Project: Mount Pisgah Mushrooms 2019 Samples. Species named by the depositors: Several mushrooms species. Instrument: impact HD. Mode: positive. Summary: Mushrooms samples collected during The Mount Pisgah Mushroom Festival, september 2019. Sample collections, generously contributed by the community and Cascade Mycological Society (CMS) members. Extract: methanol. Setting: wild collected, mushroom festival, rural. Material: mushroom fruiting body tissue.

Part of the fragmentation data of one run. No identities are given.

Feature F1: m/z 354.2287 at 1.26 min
(95.0312 466); (98.9496 41); (116.0440 42); (136.0343 48); (139.0884 62); (167.0590 122); (178.0530 40); (191.1345 54); (193.1150 100); (251.1598 1000); (252.1638 71); (310.2353 294); (311.2401 64).

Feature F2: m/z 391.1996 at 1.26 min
(86.0657 68); (116.0450 99); (150.0687 126); (164.0843 130); (194.0970 65); (198.0907 72); (205.0509 47); (210.0940 54); (212.1110 182); (216.1024 99); (229.1362 62); (230.1219 1000); (231.1240 110); (242.0861 67); (248.1324 40); (258.1262 60); (286.1667 128); (304.1808 55); (307.1532 361); (308.1562 73); (309.1691 189); (337.1709 40); (339.1814 71); (355.1752 302); (357.1856 47); (373.1879 62).

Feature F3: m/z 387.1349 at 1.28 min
(86.0662 43); (110.0418 49); (123.0295 275); (129.0777 45); (205.0498 1000); (206.0556 70); (212.1130 66); (230.1224 239); (253.0581 42); (307.1538 72); (355.1759 58).

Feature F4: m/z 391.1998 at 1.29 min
(86.0655 78); (95.0322 64); (98.0677 41); (116.0450 46); (128.0807 54); (132.0779 40); (138.0300 40); (150.0700 46); (154.0641 40); (156.0470 49); (164.0865 146); (170.0416 46); (194.0602 41); (196.1140 41); (198.0944 58); (205.0484 70); (212.1095 192); (216.1052 195); (229.1371 64); (230.1218 1000); (231.1227 164); (242.0861 85); (248.1317 70); (258.1177 42); (260.0599 44); (307.1538 459); (308.1559 45); (309.1681 205); (337.1628 62); (339.1812 52); (355.1754 240); (356.1790 79); (357.1925 59); (373.1863 79).

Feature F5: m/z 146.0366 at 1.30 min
(84.0131 208); (91.0229 84); (92.0274 67); (95.0179 44); (104.0220 85); (113.0011 177); (117.0368 53); (126.0128 77); (128.0258 117); (129.0194 105); (129.0417 96); (143.0467 79); (144.0223 77); (146.0367 1000).

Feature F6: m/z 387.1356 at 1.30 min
(110.0425 74); (123.0293 257); (133.0290 64); (164.0860 42); (205.0498 1000); (212.1086 60); (230.1220 289); (253.0593 43); (307.1544 136); (355.1783 64).

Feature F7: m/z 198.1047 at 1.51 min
(68.0157 142); (91.0240 49); (95.0315 1000); (97.0119 59); (98.9470 43); (109.0389 42); (121.0138 153); (122.0395 68); (138.0276 43); (139.0265 74); (143.0632 55); (150.0683 90); (154.1079 45); (155.0409 78).

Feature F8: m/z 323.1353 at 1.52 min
(96.0163 45); (98.9460 43); (110.0337 137); (119.0605 47); (121.0748 71); (122.0330 69); (135.0673 214); (138.0310 228); (140.0463 218); (145.0766 73); (152.0470 41); (153.0789 58); (159.0945 63); (163.0645 139); (168.0448 179); (170.0435 44); (173.1121 47); (177.0811 55); (181.0764 161); (185.1127 63); (221.1467 68); (260.1477 126); (262.1632 60); (272.1502 50); (278.1615 149); (285.1820 63); (286.1700 47); (287.1127 133); (290.1600 81); (303.1951 488); (304.1922 140); (305.1217 173); (308.1711 76); (321.2054 1000); (323.1362 51).

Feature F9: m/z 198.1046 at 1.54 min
(69.0011 209); (84.0518 55); (84.9991 100); (93.0154 82); (95.0315 1000); (97.0098 66); (106.0415 52); (121.0134 122); (128.0342 55); (139.0290 70); (154.0470 49); (154.1110 65); (158.9436 48); (176.9642 59); (180.9944 50).

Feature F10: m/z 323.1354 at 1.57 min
(93.0416 87); (110.0338 168); (120.0560 53); (121.0738 53); (123.0608 57); (135.0664 274); (136.0741 105); (138.0308 224); (140.0464 443); (143.0623 58); (145.0749 71); (151.0637 51); (152.0471 58); (153.0790 119); (160.0600 59); (163.0649 172); (165.0798 53); (168.0448 221); (173.1123 51); (181.0776 77); (196.0663 52); (244.1532 57); (248.1508 68); (260.1500 214); (262.1660 82); (278.1655 124); (285.1827 64); (286.1655 84); (287.1119 108); (290.1597 123); (303.1943 533); (304.1908 109); (305.1218 223); (308.1766 72); (321.2066 1000); (323.1399 105).

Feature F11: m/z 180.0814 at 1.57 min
(91.0244 51); (103.0266 527); (120.0549 1000); (121.0391 43); (121.0573 104).

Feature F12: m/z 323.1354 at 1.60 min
(91.0246 63); (95.0575 82); (107.0567 68); (109.0748 75); (110.0325 177); (120.0555 63); (121.0398 65); (121.0738 79); (135.0678 284); (136.0739 144); (137.0750 59); (138.0306 264); (139.0333 67); (140.0462 561); (152.0677 98); (153.0786 111); (159.0560 64); (159.0941 115); (163.0645 132); (168.0457 274); (171.0968 79); (181.0741 80); (183.0985 68); (185.1121 73); (260.1497 88); (272.1530 113); (275.1954 99); (278.1609 180); (285.1844 148); (287.1120 162); (290.1623 192); (303.1927 538); (304.1889 81); (305.1223 112); (308.1711 217); (321.2056 1000).

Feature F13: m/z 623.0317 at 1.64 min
(289.9304 54); (290.9153 53); (331.9413 109); (351.9517 74); (353.9471 41); (393.9628 214); (395.9565 41); (413.9695 131); (415.9653 128); (455.9822 186); (457.9790 60); (475.9883 222); (477.9856 357); (540.0033 947); (541.0080 108); (558.0146 297); (623.0312 1000).

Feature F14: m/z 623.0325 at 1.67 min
(125.9669 44); (269.9219 38); (287.9342 38); (289.9312 58); (291.9258 48); (331.9428 95); (351.9493 61); (353.9444 49); (373.9536 40); (393.9621 195); (413.9708 98); (415.9650 102); (455.9821 156); (457.9754 44); (475.9904 171); (477.9855 314); (540.0035 830); (541.0076 94); (558.0157 226); (623.0311 1000).

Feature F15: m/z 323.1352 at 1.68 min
(95.0318 126); (105.0430 83); (110.0326 261); (119.0596 74); (124.0126 83); (129.0436 70); (135.0681 274); (136.0743 115); (138.0287 186); (140.0457 242); (145.0782 81); (146.0381 83); (153.0828 70); (156.0772 68); (157.0790 104); (159.0992 108); (163.0666 217); (168.0462 94); (168.0782 86); (181.0781 143); (201.1067 66); (221.1466 106); (260.1455 182); (265.1382 75); (278.1634 192); (285.1821 183); (286.1674 98); (287.1115 119); (288.1461 73); (290.1646 112); (303.1932 549); (304.1788 85); (305.1210 235); (308.1739 108); (321.2061 1000); (323.1323 181).

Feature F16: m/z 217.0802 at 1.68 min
(115.0269 59); (117.0406 43); (119.0621 41); (128.0360 40); (143.0577 124); (144.0572 1000); (145.0603 117); (169.0531 96).

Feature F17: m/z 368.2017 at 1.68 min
(95.0307 76); (164.0503 57); (167.0591 50); (178.0518 1000); (179.0545 52); (182.0600 84); (192.0714 42); (206.0486 82); (238.0770 517); (265.1400 193); (267.1558 157); (368.1970 146).

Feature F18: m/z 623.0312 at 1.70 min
(269.9237 44); (289.9305 45); (311.9361 41); (331.9442 101); (351.9510 68); (353.9446 42); (373.9568 48); (393.9622 192); (395.9578 41); (413.9705 112); (415.9656 97); (455.9834 152); (457.9768 60); (475.9890 192); (477.9843 313); (478.9808 52); (540.0025 917); (541.0050 76); (558.0167 312); (623.0313 1000).

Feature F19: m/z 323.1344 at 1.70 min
(86.0294 96); (95.0312 113); (98.9450 93); (110.0317 251); (119.0236 76); (121.0512 95); (124.0156 96); (130.0231 78); (131.0628 82); (135.0670 203); (136.0732 138); (137.0801 92); (138.0307 235); (140.0462 119); (152.0703 177); (161.1102 85); (163.0640 239); (166.0644 97); (167.0499 79); (168.0437 93); (170.0410 71); (214.1321 71); (221.1488 85); (260.1502 187); (278.1595 134); (285.1836 135); (286.1645 106); (287.1095 225); (290.1598 82); (303.1924 633); (304.1803 196); (305.1230 282); (306.1589 93); (321.1309 109); (321.2046 1000); (323.1360 200).

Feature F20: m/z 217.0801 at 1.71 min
(91.0242 49); (117.0412 41); (128.0228 45); (129.0442 42); (130.0379 54); (131.0595 103); (141.0473 52); (143.0571 99); (144.0571 1000); (145.0588 81); (146.0435 43); (169.0543 165).

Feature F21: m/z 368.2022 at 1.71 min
(95.0318 61); (164.0479 44); (178.0513 1000); (179.0549 80); (182.0637 44); (192.0675 44); (206.0486 53); (210.0564 66); (238.0772 418); (265.1406 201); (267.1555 114); (326.2342 42); (368.1979 100).

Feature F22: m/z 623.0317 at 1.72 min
(269.9229 48); (289.9306 66); (290.9135 37); (331.9445 90); (351.9518 59); (393.9642 196); (413.9709 94); (415.9656 125); (455.9804 166); (457.9807 63); (475.9892 198); (477.9846 343); (540.0028 859); (541.0051 108); (558.0137 257); (623.0306 1000).

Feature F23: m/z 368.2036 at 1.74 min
(95.0320 103); (178.0520 1000); (179.0560 62); (182.0603 62); (192.0747 56); (206.0493 69); (210.0564 51); (238.0775 467); (265.1397 238); (267.1560 167); (350.1931 41); (368.1988 108).

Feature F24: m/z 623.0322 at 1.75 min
(125.9653 41); (287.9356 42); (289.9315 64); (329.9480 44); (331.9447 96); (351.9512 59); (353.9466 55); (373.9582 39); (391.9661 39); (393.9626 222); (395.9617 40); (413.9709 112); (415.9655 131); (455.9835 181); (457.9796 54); (475.9894 198); (477.9846 325); (478.9876 40); (540.0040 884); (541.0057 128); (558.0145 332); (623.0321 1000).

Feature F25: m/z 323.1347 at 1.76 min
(70.0346 71); (79.0231 79); (86.0673 102); (93.0411 68); (95.0314 82); (95.0555 68); (110.0345 117); (116.0455 67); (119.0629 68); (130.0280 79); (135.0675 249); (136.0697 155); (137.0866 71); (138.0313 130); (141.0439 79); (148.9866 69); (151.0709 68); (173.1111 67); (181.0769 143); (194.0884 74); (213.0602 80); (225.0677 67); (251.1570 70); (260.1465 151); (263.0747 68); (278.1588 91); (280.1516 69); (285.1817 133); (287.1115 186); (303.1938 276); (304.1917 107); (305.1249 235); (305.1733 76); (321.1234 117); (321.2053 1000); (323.1321 108).

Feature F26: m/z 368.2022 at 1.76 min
(95.0312 90); (178.0511 1000); (179.0524 66); (182.0613 121); (192.0663 41); (206.0489 88); (238.0778 536); (265.1406 234); (267.1560 138); (324.2185 49); (368.1969 134).

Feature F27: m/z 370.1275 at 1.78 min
(178.0518 1000); (179.0537 110); (206.0485 56); (238.0770 543); (239.0791 46); (265.1405 121); (267.1551 112); (368.1974 57).

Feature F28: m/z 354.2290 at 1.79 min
(95.0304 243); (161.1118 43); (168.0448 60); (207.1288 92); (249.1476 45); (251.1601 1000); (252.1620 114); (290.1602 42); (310.2369 280); (319.1879 46).

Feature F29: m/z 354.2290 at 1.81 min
(95.0314 195); (152.0491 41); (168.0437 74); (178.0522 45); (207.1313 62); (249.1431 58); (251.1602 1000); (252.1626 161); (290.1621 40); (310.2374 210); (354.2240 58).

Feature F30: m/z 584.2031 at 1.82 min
(96.9998 42); (147.0349 329); (149.0474 58); (155.0591 62); (177.0113 152); (181.0249 102); (199.0574 77); (202.0905 44); (205.0351 64); (208.9847 47); (222.0526 50); (229.1033 63); (231.0285 278); (232.0298 56); (259.0995 52); (281.1180 44); (288.0534 72); (296.0592 44); (305.1274 44); (307.1468 62); (308.0539 52); (325.0889 1000); (326.0936 177); (327.0853 161); (379.1049 122); (391.1053 54); (436.1268 86); (437.1440 151); (454.1331 195); (455.1425 51); (558.0175 68); (566.1923 134); (584.2051 86).

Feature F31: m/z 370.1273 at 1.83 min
(95.0319 52); (178.0517 1000); (179.0537 93); (206.0501 57); (238.0773 434); (265.1388 122); (267.1562 84); (368.1982 54).

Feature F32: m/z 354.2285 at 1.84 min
(95.0319 361); (96.0348 45); (130.0249 64); (168.0439 81); (178.0518 65); (191.1368 40); (196.0430 52); (207.1299 76); (231.1311 49); (249.1439 40); (251.1597 1000); (252.1623 121); (272.1523 79); (310.2374 229); (311.2395 61); (354.2284 90).

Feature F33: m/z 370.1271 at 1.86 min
(95.0313 58); (178.0513 1000); (179.0553 75); (206.0491 79); (238.0773 427); (239.0772 46); (265.1410 153); (267.1549 68); (368.1979 68).

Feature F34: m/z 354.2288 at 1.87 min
(95.0312 299); (139.0876 42); (168.0449 88); (196.0439 50); (207.1297 76); (249.1450 62); (251.1604 1000); (252.1624 154); (272.1519 75); (310.2378 250); (354.2279 59).

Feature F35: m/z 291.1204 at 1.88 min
(84.0391 309); (86.0655 56); (95.0306 89); (118.0060 57); (119.0586 78); (121.0406 56); (130.0191 64); (131.0610 63); (143.0136 63); (145.0771 59); (157.0430 82); (162.1068 63); (170.0772 114); (171.0546 1000); (172.0616 192); (175.0902 59); (182.0956 55); (183.0641 57); (185.0175 56); (185.0538 79); (185.0862 76); (187.0713 56); (191.0476 65); (203.0988 459); (204.1011 100); (207.0838 53); (209.0991 73); (214.0903 77); (223.0707 54); (231.0965 410); (232.0992 75); (235.0042 54); (245.1099 57); (257.0651 59); (273.1101 250); (291.1220 946).

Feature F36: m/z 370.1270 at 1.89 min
(95.0315 49); (178.0516 1000); (179.0543 66); (182.0615 42); (206.0493 106); (238.0774 607); (239.0802 48); (265.1401 174); (267.1560 87); (368.1971 64).

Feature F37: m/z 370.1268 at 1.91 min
(178.0518 1000); (179.0546 99); (206.0495 95); (210.0578 45); (238.0774 449); (239.0795 41); (265.1402 119); (267.1555 64); (368.1997 43).

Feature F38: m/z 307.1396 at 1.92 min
(86.0297 57); (86.0663 91); (97.9663 67); (105.0422 86); (116.0418 57); (119.0591 104); (120.0522 83); (123.0551 89); (131.0618 65); (132.0627 76); (135.0525 70); (144.0567 100); (145.0795 55); (146.0383 86); (159.0666 65); (159.0905 70); (160.9919 78); (177.0710 55); (183.9799 60); (188.0515 268); (192.9755 60); (193.1019 68); (194.0333 58); (194.0688 95); (201.1087 55); (205.1052 73); (215.0958 60); (217.1065 71); (222.1364 56); (257.0697 71); (262.1607 74); (264.1535 78); (293.1011 57); (307.1404 1000).

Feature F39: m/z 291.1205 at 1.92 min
(84.0138 47); (84.0386 170); (85.0420 42); (102.0281 36); (112.0357 42); (116.0337 53); (119.0583 46); (143.0616 72); (162.1057 60); (170.0776 35); (171.0550 835); (172.0626 235); (173.0724 70); (185.0906 65); (187.0998 49); (195.0534 34); (203.0992 373); (204.1055 34); (205.1082 36); (213.0838 76); (214.0481 37); (214.0880 106); (215.1007 45); (231.0950 504); (232.1018 70); (241.0770 34); (273.1063 194); (291.1209 1000).

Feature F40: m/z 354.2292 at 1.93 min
(93.0418 51); (95.0311 406); (168.0421 141); (173.1132 81); (207.1304 77); (249.1446 86); (251.1592 1000); (252.1643 140); (267.1566 67); (272.1467 52); (290.1607 49); (310.2371 275); (354.2313 81).
